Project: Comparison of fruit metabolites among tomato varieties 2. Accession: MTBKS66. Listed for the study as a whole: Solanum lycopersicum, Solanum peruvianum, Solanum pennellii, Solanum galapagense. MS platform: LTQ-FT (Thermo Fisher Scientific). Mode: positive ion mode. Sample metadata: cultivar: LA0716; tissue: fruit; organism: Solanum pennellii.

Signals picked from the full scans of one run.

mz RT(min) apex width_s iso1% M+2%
311.997 0.17 1.3e5 9 - -
570.332 0.22 1.7e4 19 - -
267.951 0.24 5.1e4 5 - -
810.379 0.24 4.8e4 17 - -
1103.704 0.27 2.1e4 20 - -
311.997 0.30 1.1e5 6 - -
267.951 0.35 5.8e4 25 - -
269.948 0.35 1.9e4 51 - -
811.905 0.35 1.5e4 49 - -
1123.688 0.40 3.9e4 101 - -
1217.562 0.40 3.1e4 40 - -
1140.659 0.40 1.5e4 20 - -
1080.558 0.40 1.1e4 19 - -
265.954 0.42 4.9e4 8 - -
810.435 0.42 3.6e4 25 - -
1102.701 0.45 4.3e4 12 - -
1219.565 0.45 1.1e4 26 - -
553.588 0.45 1.1e4 20 - -
309.005 0.55 7.2e4 46 - -
376.040 0.55 7.0e4 41 - -
265.954 0.55 6.9e4 21 - -
540.614 0.55 4.8e4 6 60 -
553.263 0.55 3.3e4 25 - -
415.450 0.55 2.4e4 6 - -
311.992 0.55 2.4e4 41 - -
359.751 0.55 1.1e4 12 - -
539.617 0.55 1.1e4 17 - -
553.268 0.70 2.6e4 9 - -
810.884 0.78 4.4e4 21 - -
810.937 0.78 2.9e4 11 - -
1115.060 0.80 1.5e4 34 - -
811.388 0.80 1.4e4 12 - -
1101.694 1.01 6.1e4 9 - -
1217.552 1.01 2.5e4 12 58 -
313.993 1.03 1.3e4 46 - -
267.952 1.09 5.5e4 29 - -
570.332 1.09 1.9e4 20 - -
811.439 1.11 1.3e4 25 - -
376.034 1.11 1.1e4 25 - -
265.954 1.21 5.6e4 15 - -
269.948 1.21 1.5e4 23 - -
311.003 1.32 4.3e4 9 - -
269.949 1.32 1.2e4 9 - -
1361.773 1.34 1.1e4 55 - -
308.004 1.37 2.9e4 23 - -
311.997 1.39 1.2e5 12 - -
810.379 1.45 4.4e4 11 - -
810.937 1.45 2.5e4 22 - -
265.954 1.52 5.3e4 23 - -
1361.274 1.57 1.4e4 5 - -
312.999 1.57 1.4e4 15 - -
553.933 1.62 1.2e4 37 - -
810.381 1.73 5.4e4 14 - -
834.412 1.73 1.2e4 15 - -
311.002 1.75 5.4e4 15 - -
1218.572 1.75 2.0e4 134 - -
312.999 1.75 1.5e4 40 - -
1114.564 1.75 1.3e4 49 138 -
376.041 1.78 5.7e4 19 9 -
1361.770 1.78 1.4e4 14 - -
1103.708 1.83 1.7e4 25 - -
313.992 1.83 1.4e4 26 - -
810.449 1.85 3.0e4 14 50 -
267.951 1.91 4.9e4 6 - -
311.997 1.98 1.1e5 17 - -
1123.693 2.01 2.6e4 12 - -
313.993 2.14 1.4e4 40 - -
378.036 2.19 6.3e4 26 - -
811.924 2.21 1.8e5 17 - -
810.397 2.21 8.8e4 20 - -
818.421 2.21 8.1e4 24 84 -
553.265 2.21 4.8e4 9 67 -
570.328 2.21 3.7e4 11 60 -
269.949 2.21 1.9e4 18 - -
415.450 2.21 1.8e4 6 - -
834.918 2.21 1.7e4 11 - -
609.242 2.21 1.5e4 12 - -
1103.721 2.21 1.5e4 37 - -
267.951 2.24 8.2e4 17 - -
265.954 2.24 7.4e4 6 - -
376.040 2.24 5.0e4 8 - -
540.615 2.24 4.2e4 8 57 -
415.200 2.24 2.0e4 17 - -
380.035 2.24 1.9e4 15 - -
539.627 2.24 1.6e4 21 - -
269.811 2.24 1.2e4 32 - -
359.748 2.24 1.1e4 29 - -
539.606 2.24 1.1e4 24 - -
553.268 2.29 3.7e4 14 58 -
811.391 2.29 1.9e4 12 - -
265.955 2.31 5.5e4 28 - -
311.992 2.36 1.2e4 8 - -
1101.698 2.49 5.9e4 6 - -
810.885 2.49 3.8e4 11 - -
1361.263 2.49 1.3e4 11 - -
380.035 2.57 1.4e4 22 - -
610.263 2.57 1.1e4 11 41 -
265.954 2.72 5.5e4 15 - -
810.436 2.72 3.4e4 11 - -
810.381 2.85 5.4e4 23 75 -
810.936 2.85 2.9e4 17 - -
313.993 2.85 1.1e4 45 - -
265.954 2.88 5.5e4 9 - -
1102.713 2.88 5.1e4 161 - -
311.997 3.03 1.1e5 11 - -
267.953 3.03 4.3e4 14 - -
1140.663 3.06 1.1e4 88 - -
1217.554 3.14 2.8e4 11 - -
834.415 3.14 1.9e4 94 87 -
313.992 3.14 1.3e4 26 - -
553.253 3.14 1.3e4 9 - -
1361.771 3.14 1.2e4 42 - -
812.414 3.14 1.1e4 11 - -
265.954 3.16 9.4e4 51 - -
378.036 3.16 8.5e4 97 16 -
267.951 3.16 8.1e4 20 - -
376.039 3.16 7.1e4 57 17 -
540.614 3.16 6.9e4 8 78 -
553.264 3.16 4.8e4 8 82 -
812.426 3.16 4.0e4 25 - -
570.327 3.16 3.4e4 52 110 -
811.386 3.16 2.8e4 15 - -
1103.712 3.16 2.1e4 26 - -
415.199 3.16 1.9e4 20 - -
810.952 3.16 1.9e4 6 - -
415.449 3.16 1.9e4 8 - -
609.241 3.16 1.8e4 52 - -
611.278 3.16 1.6e4 14 - -
539.622 3.16 1.4e4 17 - -
359.747 3.16 1.4e4 35 - -
819.923 3.16 1.3e4 23 - -
269.814 3.16 1.3e4 14 - -
267.948 3.16 1.1e4 26 - -
359.753 3.16 1.1e4 15 - -
1118.737 3.24 1.5e4 138 - -
380.034 3.26 1.9e4 65 - -
269.948 3.26 1.8e4 14 - -
1115.062 3.26 1.6e4 62 - -
235.179 3.29 3.0e4 31 - -
311.002 3.37 4.5e4 8 - -
236.184 3.40 3.5e4 14 - -
311.996 3.45 1.2e5 9 - -
1119.737 3.47 1.1e4 99 - -
415.199 3.52 1.4e4 41 - -
236.184 3.57 3.5e4 18 - -
311.002 3.60 5.2e4 12 - -
810.938 3.60 3.1e4 25 - -
1361.269 3.60 1.1e4 28 - -
553.933 3.65 1.1e4 29 - -
812.411 3.68 1.2e4 8 - -
553.588 3.68 1.2e4 11 - -
379.040 3.68 1.1e4 26 - -
312.999 3.78 1.3e4 9 - -
1218.584 3.83 1.5e4 57 - -
311.002 3.86 5.6e4 32 - -
609.260 4.03 3.0e4 20 - -
309.005 4.06 5.3e4 38 - -
553.262 4.06 3.4e4 8 77 -
1218.562 4.06 2.1e4 9 - -
1115.569 4.06 1.4e4 26 - -
313.993 4.06 1.4e4 24 - -
810.379 4.09 4.4e4 8 76 -
829.903 4.16 1.5e4 32 - -
311.997 4.24 1.1e5 11 - -
415.199 4.37 1.5e4 9 - -
265.956 4.39 4.0e4 11 - -
610.264 4.44 1.4e4 20 - -
380.034 4.47 1.4e4 37 - -
265.954 4.50 5.2e4 11 - -
830.398 4.50 1.1e4 45 - -
811.906 4.55 1.5e4 11 - -
311.002 4.57 5.3e4 8 - -
415.199 4.62 1.5e4 40 - -
313.993 4.62 1.2e4 34 - -
376.035 4.62 1.1e4 59 - -
311.992 4.67 2.1e4 28 - -
269.948 4.67 1.8e4 23 - -
609.241 4.67 1.4e4 26 39 -
810.381 4.70 6.7e4 22 - -
313.992 4.70 1.3e4 22 - -
810.396 4.72 8.4e4 54 - -
309.995 4.72 7.3e4 53 - -
378.036 4.72 6.3e4 19 - -
267.951 4.72 5.7e4 34 - -
265.954 4.75 6.2e4 11 - -
311.002 4.75 5.5e4 17 - -
380.034 4.75 1.7e4 32 - -
269.948 4.78 1.8e4 6 - -
811.903 4.80 1.2e4 11 - -
1140.661 4.83 1.3e4 22 - -
311.996 4.93 1.1e5 8 18 -
311.001 4.98 6.9e4 8 - -
415.449 4.98 1.6e4 8 - -
553.933 4.98 1.3e4 68 - -
612.292 4.98 1.2e4 106 - -
311.995 5.01 1.7e5 8 12 -
610.274 5.01 7.7e4 37 - -
265.954 5.01 6.6e4 11 - -
1102.706 5.01 6.3e4 59 30 -
267.951 5.01 6.2e4 17 - -
810.882 5.01 4.8e4 22 - -
1123.689 5.01 4.2e4 166 - -
1217.564 5.01 4.0e4 35 62 44
553.265 5.01 3.4e4 69 - -
570.327 5.01 3.1e4 40 - -
1114.555 5.01 2.5e4 9 113 -
540.613 5.01 2.4e4 28 102 -
1361.265 5.01 2.4e4 8 - -
1118.729 5.01 2.3e4 37 66 -
1139.656 5.01 2.2e4 23 59 -
269.948 5.01 2.2e4 12 - -
380.033 5.01 1.9e4 20 - -
810.343 5.01 1.5e4 11 67 -
609.241 5.01 1.4e4 28 - -
1361.769 5.01 1.3e4 37 - -
311.998 5.06 1.2e5 6 - -
376.043 5.06 6.3e4 8 20 109
265.956 5.06 4.4e4 9 - -
267.953 5.06 4.4e4 9 - -
1101.734 5.06 4.0e4 12 - -
810.952 5.06 1.7e4 33 - -
267.951 5.32 5.2e4 22 - -
311.002 5.32 4.9e4 11 - -
1217.583 5.32 1.9e4 17 69 -
610.262 5.32 1.1e4 14 - -
311.997 5.42 1.1e5 8 - -
378.039 5.42 4.8e4 8 - -
553.268 5.42 3.7e4 26 68 -
309.005 5.53 4.6e4 34 16 93
380.033 5.53 1.3e4 8 - -
265.954 5.55 5.8e4 46 - -
313.993 5.55 1.4e4 37 - -
236.184 5.68 3.6e4 21 - -
1361.263 5.68 1.3e4 18 - -
311.996 5.71 1.2e5 6 13 -
267.951 5.76 5.6e4 32 - -
269.948 5.76 1.7e4 43 - -
1115.064 5.76 1.6e4 26 - -
811.385 5.76 1.6e4 13 - -
821.911 5.76 1.2e4 30 - -
611.278 5.79 1.1e4 59 - -
1115.559 5.84 1.2e4 13 - -
311.997 5.92 1.2e5 8 - -
267.953 5.92 3.9e4 15 - -
236.184 5.98 3.7e4 7 - -
553.598 5.98 2.9e4 37 - -
415.197 5.98 1.4e4 10 - -
553.253 5.98 1.3e4 8 - -
1361.760 5.98 1.1e4 13 - -
325.103 6.20 2.1e4 7 - -
385.171 6.20 1.5e4 7 - -
543.133 6.23 6.9e4 11 - -
204.087 6.23 5.5e4 8 - -
705.186 6.23 3.5e4 11 - -
382.083 6.23 2.9e4 14 - -
885.250 6.23 2.7e4 10 - -
376.038 6.26 1.6e5 10 - -
667.230 6.26 1.1e5 10 25 -
361.134 6.26 2.9e4 8 - -
325.122 6.26 2.1e4 8 - -
378.031 6.26 2.0e4 8 - -
506.180 6.26 1.5e4 8 - -
235.180 6.28 1.1e5 5 - -
219.027 6.28 3.7e4 12 - -
522.203 6.28 2.0e4 7 - -
696.761 6.28 1.1e4 11 - -
191.103 6.31 1.1e5 9 - -
222.097 6.31 2.5e4 14 - -
441.101 6.31 1.7e4 13 - -
810.415 6.34 9.7e4 12 83 -
249.206 6.34 3.6e4 11 - -
810.398 6.34 1.8e4 13 81 -
611.202 6.36 4.5e4 9 - -
341.155 6.36 4.4e4 6 - -
461.150 6.36 1.9e4 6 - -
172.170 6.36 1.5e4 9 - -
429.171 6.38 1.7e5 4 - -
381.080 6.38 1.6e5 9 22 -
202.119 6.38 1.0e5 6 - -
307.042 6.38 5.9e4 9 - -
157.061 6.38 4.7e4 4 - -
665.261 6.38 2.2e4 6 - -
449.149 6.38 2.0e4 7 - -
845.324 6.41 1.5e5 6 - -
537.166 6.41 6.3e4 6 - -
251.076 6.41 4.0e4 10 - -
409.291 6.41 3.3e4 6 - -
1189.435 6.41 3.2e4 12 - -
471.295 6.41 2.8e4 22 - -
168.066 6.41 2.3e4 20 - -
235.180 6.43 1.5e5 25 15 -
1065.312 6.43 7.0e4 7 45 -
255.107 6.43 6.4e4 6 - -
503.201 6.43 6.0e4 11 - -
449.150 6.43 5.4e4 5 - -
457.279 6.43 4.7e4 32 - -
431.140 6.43 2.5e4 10 - -
446.187 6.43 2.3e4 7 - -
723.180 6.43 1.8e4 7 - -
381.035 6.43 1.4e4 40 - -
376.034 6.46 2.7e4 21 - -
387.237 6.46 1.6e4 12 - -
523.186 6.49 6.8e4 16 - -
847.292 6.49 5.5e4 17 41 -
1189.407 6.49 3.7e4 9 53 -
490.177 6.52 1.8e5 9 - -
360.150 6.52 1.6e5 26 - -
649.218 6.52 1.4e5 9 - -
505.176 6.52 1.1e5 12 15 -
487.166 6.52 1.0e5 11 - -
285.118 6.52 9.3e4 5 - -
204.087 6.52 7.0e4 11 - -
458.187 6.52 6.2e4 9 - -
1198.412 6.52 5.4e4 11 106 -
249.206 6.52 4.9e4 24 - -
1117.388 6.52 3.6e4 11 98 -
490.170 6.52 3.1e4 9 - -
361.134 6.52 3.0e4 9 - -
1027.857 6.52 1.8e4 7 - -
457.274 6.52 1.2e4 15 - -
1369.468 6.55 9.3e4 14 63 -
667.229 6.55 6.5e4 12 - -
325.117 6.58 6.0e4 11 - -
1369.971 6.58 3.6e4 11 - -
1369.413 6.58 2.6e4 12 - -
702.266 6.64 8.1e4 24 31 -
383.077 6.64 2.8e4 33 - -
222.097 6.67 6.0e4 14 - -
1044.379 6.67 4.6e4 12 - -
361.153 6.67 2.0e4 26 - -
335.058 6.67 1.7e4 7 - -
1019.293 6.70 7.0e4 7 - -
981.473 6.70 2.2e4 9 - -
294.263 6.70 1.6e4 12 - -
263.016 6.72 4.2e4 5 - -
168.066 6.72 1.5e4 11 - -
607.172 6.79 1.2e5 9 20 -
810.415 6.82 1.3e5 14 86 -
445.193 6.82 8.5e4 5 - -
204.087 6.82 5.2e4 7 - -
645.127 6.82 3.0e4 7 - -
607.162 6.82 1.6e4 12 - -
624.198 6.82 1.5e4 7 - -
380.027 6.82 1.1e4 21 - -
235.181 6.85 1.8e5 10 - -
571.234 6.85 1.2e5 7 - -
1027.383 6.85 3.7e4 7 - -
294.264 6.85 2.4e4 11 - -
610.272 6.85 1.7e4 25 - -
242.087 6.85 1.4e4 12 - -
471.295 6.85 1.3e4 9 - -
810.899 6.85 1.3e4 11 - -
207.159 6.85 1.2e4 12 - -
295.102 6.90 1.8e4 12 - -
244.091 6.93 1.0e5 6 - -
340.124 6.93 5.4e4 10 - -
175.108 6.93 3.5e4 6 - -
323.097 6.95 1.3e5 6 - -
218.066 6.95 8.1e4 5 - -
307.083 6.95 6.2e4 6 - -
218.102 6.95 4.3e4 8 - -
378.039 6.95 2.2e4 23 - -
324.129 6.97 1.2e5 7 - -
159.113 6.97 9.6e4 7 - -
361.053 6.97 6.5e4 13 - -
176.123 6.97 4.0e4 7 - -
1495.756 6.97 2.8e4 17 - -
176.055 7.00 3.1e4 13 - -
190.071 7.09 1.1e5 5 - -
1103.694 7.09 1.9e4 14 - -
294.263 7.11 2.3e4 14 - -
381.078 7.11 2.3e4 28 - -
339.154 7.14 1.5e5 8 - -
190.071 7.14 1.1e5 8 - -
1101.692 7.19 6.1e4 229 - -
340.158 7.21 3.7e4 17 - -
236.184 7.21 3.0e4 51 - -
207.159 7.21 1.3e4 11 - -
811.913 7.24 1.8e4 37 - -
810.372 7.24 1.3e4 32 - -
167.136 7.27 1.6e5 9 28 -
263.149 7.29 4.6e4 6 - -
540.610 7.29 3.2e4 18 - -
254.144 7.29 3.0e4 6 - -
308.000 7.31 1.4e4 4 - -
380.032 7.36 8.9e4 73 12 -
115.086 7.36 1.8e4 8 - -
235.180 7.39 1.6e5 27 - -
230.990 7.39 2.4e4 20 - -
540.945 7.39 2.1e4 25 - -
378.029 7.41 1.4e4 12 - -
391.283 7.41 1.2e4 52 - -
363.995 7.41 1.0e4 20 - -
810.411 7.44 1.6e5 39 77 -
377.041 7.44 4.8e4 75 - -
1102.696 7.44 4.1e4 283 - -
230.990 7.47 7.0e4 5 - -
198.185 7.47 1.6e4 39 - -
294.263 7.49 2.7e4 29 - -
206.102 7.49 2.3e4 24 - -
